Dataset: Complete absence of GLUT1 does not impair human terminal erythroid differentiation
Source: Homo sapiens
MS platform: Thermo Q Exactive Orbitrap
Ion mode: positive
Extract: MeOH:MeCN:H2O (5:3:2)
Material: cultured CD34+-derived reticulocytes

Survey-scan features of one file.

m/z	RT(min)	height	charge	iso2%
108.056	2.12	1.6e4	-	-
112.063	2.12	1.1e4	-	-
267.231	2.12	1.0e4	-	-
393.320	2.12	1.0e4	-	-
299.062	2.13	2.2e5	-	-
282.050	2.13	1.5e5	-	-
315.093	2.13	1.3e5	-	-
170.096	2.13	1.2e5	-	-
332.119	2.13	1.2e5	-	-
337.104	2.13	1.1e5	-	-
283.048	2.13	1.1e5	-	-
149.060	2.13	1.1e5	-	-
207.032	2.13	1.0e5	-	-
248.059	2.13	9.5e4	-	-
307.188	2.13	9.4e4	-	-
302.232	2.13	7.6e4	-	-
90.508	2.13	6.1e4	-	-
285.206	2.13	5.9e4	-	-
277.179	2.13	5.4e4	-	-
109.522	2.13	4.8e4	-	-
100.510	2.13	4.2e4	-	-
300.060	2.13	4.2e4	-	-
213.185	2.13	4.0e4	-	-
217.162	2.13	3.6e4	-	-
209.154	2.13	3.2e4	-	-
113.017	2.13	3.1e4	-	-
279.232	2.13	2.7e4	-	-
155.129	2.13	2.7e4	-	-
174.957	2.13	2.4e4	-	-
135.079	2.13	2.1e4	-	-
332.279	2.13	2.0e4	-	-
408.331	2.13	1.8e4	-	-
592.397	2.13	1.8e4	-	-
779.576	2.13	1.7e4	-	-
452.358	2.13	1.6e4	-	-
392.287	2.13	1.5e4	-	-
160.074	2.13	1.5e4	-	-
135.067	2.13	1.5e4	-	-
783.067	2.13	1.3e4	-	-
498.400	2.13	1.2e4	-	-
194.140	2.13	1.1e4	-	-
505.087	2.13	1.1e4	-	-
314.269	2.13	1.1e4	-	-
835.663	2.13	1.1e4	-	-
202.109	2.13	9.3e3	-	-
360.362	2.14	1.9e5	1	-
428.373	2.14	1.6e5	1	-
128.118	2.14	4.7e4	-	-
252.120	2.14	3.9e4	-	-
191.179	2.14	3.5e4	-	-
197.190	2.14	1.8e4	-	-
385.378	2.14	1.1e4	-	-
279.193	2.14	9.7e3	-	-
339.250	2.15	6.9e4	-	-
237.185	2.15	2.3e4	-	-
138.103	2.15	2.2e4	-	-
127.087	2.15	1.3e4	-	-
195.102	2.15	1.7e5	-	-
447.099	2.15	1.4e5	1	23
429.088	2.15	1.0e5	1	22
167.070	2.15	9.0e4	-	-
465.110	2.15	8.9e4	1	-
430.389	2.15	5.0e4	1	-
136.087	2.15	4.8e4	-	-
697.431	2.15	3.6e4	-	-
225.043	2.15	2.9e4	-	-
161.082	2.15	2.7e4	-	-
148.087	2.15	1.9e4	-	-
134.071	2.15	1.4e4	-	-
175.098	2.15	1.4e4	-	-
112.018	2.16	1.7e5	-	-
487.091	2.16	1.6e5	1	23
631.392	2.16	1.4e5	2	-
111.092	2.16	1.0e5	-	-
653.405	2.16	1.0e5	2	-
99.513	2.16	9.0e4	-	-
482.136	2.16	6.8e4	-	-
110.072	2.16	6.3e4	-	-
510.167	2.16	5.0e4	1	32
327.214	2.16	4.6e4	-	-
131.534	2.16	4.1e4	-	-
655.883	2.16	3.4e4	-	-
503.065	2.16	2.5e4	-	-
150.103	2.16	2.0e4	-	-
125.107	2.16	1.7e4	-	-
342.373	2.16	1.5e4	-	-
233.154	2.16	1.4e4	-	-
424.363	2.16	1.4e4	-	-
177.113	2.16	1.2e4	-	-
291.193	2.16	1.2e4	-	-
206.140	2.16	1.2e4	-	-
114.103	2.16	1.1e4	-	-
169.145	2.16	1.1e4	-	-
587.366	2.17	2.3e5	2	-
139.988	2.17	2.0e5	-	-
609.379	2.17	2.0e5	2	-
126.103	2.17	9.8e4	-	-
87.092	2.17	9.4e4	-	-
184.985	2.17	7.7e4	-	-
141.983	2.17	7.5e4	-	-
